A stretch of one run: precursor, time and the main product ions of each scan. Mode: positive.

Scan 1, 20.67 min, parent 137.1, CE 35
BEGIN PEAKS
81.0 4%,
90.0 100%,
91.0 4%,
95.0 6%,
105.3 4%,
109.0 3%,
114.3 3%,
116.2 3%,
119.0 4%,
120.0 7%,
123.2 1%,
124.8 3%,
125.5 1%,
127.7 11%
END PEAKS

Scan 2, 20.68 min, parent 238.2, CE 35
BEGIN PEAKS
131.1 11%,
132.1 10%,
133.0 9%,
141.2 8%,
184.1 10%,
193.0 100%,
196.2 23%,
202.2 24%,
209.1 18%,
210.2 51%,
217.3 17%,
220.1 54%,
223.2 24%,
228.9 7%
END PEAKS

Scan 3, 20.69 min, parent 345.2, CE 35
BEGIN PEAKS
237.1 7%,
238.1 6%,
255.0 97%,
256.1 100%,
257.1 11%,
273.2 3%,
274.0 3%,
301.3 4%,
302.2 3%,
312.1 3%,
327.9 6%,
328.8 48%,
329.9 39%,
331.0 4%
END PEAKS

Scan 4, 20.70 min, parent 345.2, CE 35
BEGIN PEAKS
149.1 1%,
209.3 2%,
237.1 6%,
255.0 100%,
272.2 2%,
282.8 2%,
301.2 3%,
302.3 1%,
310.2 1%,
314.4 1%,
327.5 4%,
328.7 36%,
337.0 3%
END PEAKS

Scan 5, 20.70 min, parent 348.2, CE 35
BEGIN PEAKS
166.1 3%,
239.2 11%,
243.1 8%,
255.5 4%,
256.6 65%,
257.2 100%,
274.3 6%,
285.2 7%,
303.1 7%,
304.5 4%,
316.1 3%,
329.5 8%,
330.2 18%,
330.9 50%
END PEAKS

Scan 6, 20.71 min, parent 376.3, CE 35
BEGIN PEAKS
163.0 49%,
274.5 32%,
275.1 90%,
287.2 19%,
308.0 35%,
313.2 33%,
314.3 19%,
331.2 31%,
340.3 16%,
341.1 28%,
343.2 27%,
344.3 66%,
358.2 100%,
359.1 44%
END PEAKS

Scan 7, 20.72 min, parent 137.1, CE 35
BEGIN PEAKS
81.0 4%,
90.0 100%,
91.0 3%,
95.0 6%,
105.3 2%,
109.1 4%,
114.1 2%,
116.2 4%,
118.9 4%,
120.0 7%,
125.0 3%,
127.8 7%,
137.2 1%
END PEAKS

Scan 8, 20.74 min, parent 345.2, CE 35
BEGIN PEAKS
165.2 7%,
166.2 7%,
209.2 3%,
222.2 3%,
223.2 4%,
238.0 9%,
255.1 11%,
256.0 100%,
273.2 3%,
301.3 3%,
304.5 3%,
311.2 7%,
328.7 9%,
329.6 46%
END PEAKS

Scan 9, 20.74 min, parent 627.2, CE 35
BEGIN PEAKS
264.2 3%,
265.2 32%,
266.2 99%,
267.2 100%,
268.2 60%,
269.2 14%,
270.1 3%,
446.3 2%,
447.2 14%,
448.3 15%,
449.3 5%,
583.2 2%,
610.2 2%,
611.3 6%
END PEAKS

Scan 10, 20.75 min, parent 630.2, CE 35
BEGIN PEAKS
265.1 4%,
266.2 46%,
267.3 100%,
268.2 86%,
269.3 35%,
270.2 5%,
447.5 3%,
448.2 14%,
449.2 11%,
450.2 5%,
585.4 2%,
598.4 1%,
611.5 2%,
612.4 5%
END PEAKS

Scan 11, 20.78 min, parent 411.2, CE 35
BEGIN PEAKS
201.0 16%,
203.1 100%,
209.2 2%,
231.2 10%,
233.2 6%,
351.1 2%,
365.3 5%,
366.3 7%,
378.3 2%,
379.5 3%,
392.5 3%,
393.3 10%,
394.9 2%,
401.6 2%
END PEAKS

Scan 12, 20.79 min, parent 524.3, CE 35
BEGIN PEAKS
201.3 13%,
389.9 14%,
437.1 17%,
455.2 60%,
472.7 16%,
473.3 40%,
480.0 17%,
481.3 93%,
482.4 38%,
490.4 20%,
493.3 18%,
494.2 26%,
507.7 16%,
508.4 100%
END PEAKS

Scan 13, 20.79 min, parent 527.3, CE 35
BEGIN PEAKS
456.1 34%,
464.5 17%,
473.6 16%,
474.2 23%,
481.1 22%,
482.2 100%,
483.4 23%,
494.3 17%,
495.3 31%,
503.4 12%,
508.2 17%,
509.3 90%,
510.3 17%,
518.8 19%
END PEAKS

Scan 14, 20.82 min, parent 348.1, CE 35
BEGIN PEAKS
165.2 2%,
166.2 7%,
167.3 5%,
193.1 3%,
210.3 2%,
223.2 3%,
225.2 2%,
243.0 100%,
257.1 3%,
260.3 2%,
261.0 5%,
312.2 4%,
329.3 3%,
330.2 10%
END PEAKS

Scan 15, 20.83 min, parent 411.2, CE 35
BEGIN PEAKS
201.1 22%,
203.1 100%,
209.1 3%,
231.2 10%,
233.3 7%,
348.3 3%,
365.2 14%,
366.3 18%,
367.2 3%,
392.5 4%,
393.2 25%,
394.4 4%,
401.3 4%,
402.0 8%
END PEAKS

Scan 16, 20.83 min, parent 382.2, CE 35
BEGIN PEAKS
200.2 12%,
201.2 33%,
202.2 20%,
290.9 17%,
336.0 12%,
337.2 20%,
346.4 19%,
347.2 96%,
350.4 16%,
363.5 33%,
364.2 89%,
364.9 100%,
365.9 22%,
372.6 15%
END PEAKS

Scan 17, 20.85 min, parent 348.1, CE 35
BEGIN PEAKS
165.1 3%,
166.2 5%,
167.2 3%,
210.3 2%,
223.1 3%,
243.0 100%,
256.1 2%,
257.1 2%,
260.7 10%,
311.2 3%,
312.2 3%,
329.3 9%,
330.2 11%,
331.2 4%
END PEAKS

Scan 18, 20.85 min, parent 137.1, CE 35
BEGIN PEAKS
81.1 3%,
90.0 100%,
91.0 3%,
95.0 7%,
109.0 3%,
116.0 2%,
119.0 5%,
120.0 7%,
125.0 3%,
127.7 3%
END PEAKS

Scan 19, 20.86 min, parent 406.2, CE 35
BEGIN PEAKS
131.1 9%,
193.0 16%,
194.0 13%,
209.2 100%,
316.5 10%,
325.1 10%,
343.2 13%,
361.2 34%,
373.3 9%,
374.3 21%,
388.1 65%,
389.1 16%,
390.1 17%,
397.3 20%
END PEAKS

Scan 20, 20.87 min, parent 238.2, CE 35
BEGIN PEAKS
162.9 8%,
192.4 20%,
193.1 100%,
196.2 20%,
197.1 8%,
209.2 24%,
210.2 53%,
217.3 19%,
220.0 44%,
223.2 19%,
226.2 20%,
228.9 8%,
229.7 7%,
237.9 8%
END PEAKS

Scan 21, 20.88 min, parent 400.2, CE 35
BEGIN PEAKS
129.1 21%,
146.1 35%,
217.2 22%,
234.2 39%,
235.1 36%,
254.5 31%,
255.2 100%,
256.2 53%,
356.3 25%,
365.1 33%,
382.4 43%,
383.2 65%,
384.2 73%,
385.2 22%
END PEAKS

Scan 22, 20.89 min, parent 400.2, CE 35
BEGIN PEAKS
146.1 33%,
233.2 12%,
255.1 42%,
295.2 30%,
338.4 11%,
355.3 36%,
356.4 44%,
365.1 23%,
369.3 18%,
382.4 39%,
383.2 100%,
384.1 17%,
384.8 15%,
391.9 18%
END PEAKS

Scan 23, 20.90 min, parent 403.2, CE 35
BEGIN PEAKS
146.1 29%,
246.2 21%,
257.0 44%,
297.2 40%,
340.5 15%,
349.4 14%,
357.3 30%,
358.3 36%,
371.3 15%,
384.3 24%,
385.1 100%,
386.3 30%,
393.9 30%,
394.9 15%
END PEAKS

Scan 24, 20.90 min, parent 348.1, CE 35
BEGIN PEAKS
166.3 3%,
223.2 3%,
243.0 100%,
257.2 4%,
260.9 5%,
285.2 6%,
301.2 5%,
302.3 3%,
303.2 6%,
312.3 4%,
329.5 4%,
330.2 30%,
331.2 5%,
339.0 5%
END PEAKS

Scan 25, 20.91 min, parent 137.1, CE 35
BEGIN PEAKS
81.0 4%,
90.0 100%,
91.1 3%,
95.1 6%,
109.1 3%,
116.2 2%,
118.9 4%,
120.0 6%,
124.9 1%,
127.6 1%
END PEAKS

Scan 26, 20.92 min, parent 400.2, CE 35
BEGIN PEAKS
129.1 13%,
234.2 19%,
254.9 100%,
256.0 31%,
295.2 27%,
296.2 20%,
297.3 19%,
357.3 16%,
365.0 30%,
366.1 15%,
382.7 39%,
383.4 32%,
384.2 23%,
385.1 14%
END PEAKS

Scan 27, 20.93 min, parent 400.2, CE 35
BEGIN PEAKS
233.2 12%,
234.4 11%,
255.0 51%,
294.2 39%,
295.2 100%,
355.3 15%,
356.3 43%,
357.3 13%,
365.2 23%,
382.4 33%,
383.3 64%,
384.5 13%,
391.7 25%,
392.4 20%
END PEAKS

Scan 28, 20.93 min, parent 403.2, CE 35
BEGIN PEAKS
235.2 15%,
257.0 32%,
296.2 24%,
297.2 100%,
339.5 10%,
340.3 15%,
357.3 14%,
358.3 30%,
367.2 12%,
368.0 11%,
371.4 11%,
384.5 30%,
385.2 45%,
393.9 28%
END PEAKS

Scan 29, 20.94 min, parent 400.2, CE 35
BEGIN PEAKS
249.2 8%,
254.0 18%,
293.2 15%,
294.2 100%,
295.2 11%,
337.1 10%,
346.1 8%,
354.3 11%,
355.2 30%,
356.4 16%,
364.0 10%,
381.5 16%,
382.2 24%,
383.1 12%
END PEAKS

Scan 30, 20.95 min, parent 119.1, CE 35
BEGIN PEAKS
60.0 1%,
63.0 18%,
69.0 1%,
72.0 10%,
73.0 4%,
74.9 18%,
90.0 22%,
91.1 3%,
98.4 8%,
100.9 11%,
102.0 100%,
107.3 5%,
109.9 3%,
119.0 4%
END PEAKS

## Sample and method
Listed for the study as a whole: Medicago truncatula, blank sample
Mass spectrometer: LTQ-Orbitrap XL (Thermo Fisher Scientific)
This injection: treatment: 13C-labeled; organism: Medicago truncatula; cultivar: Jemalong A17; tissue: shoot
Study: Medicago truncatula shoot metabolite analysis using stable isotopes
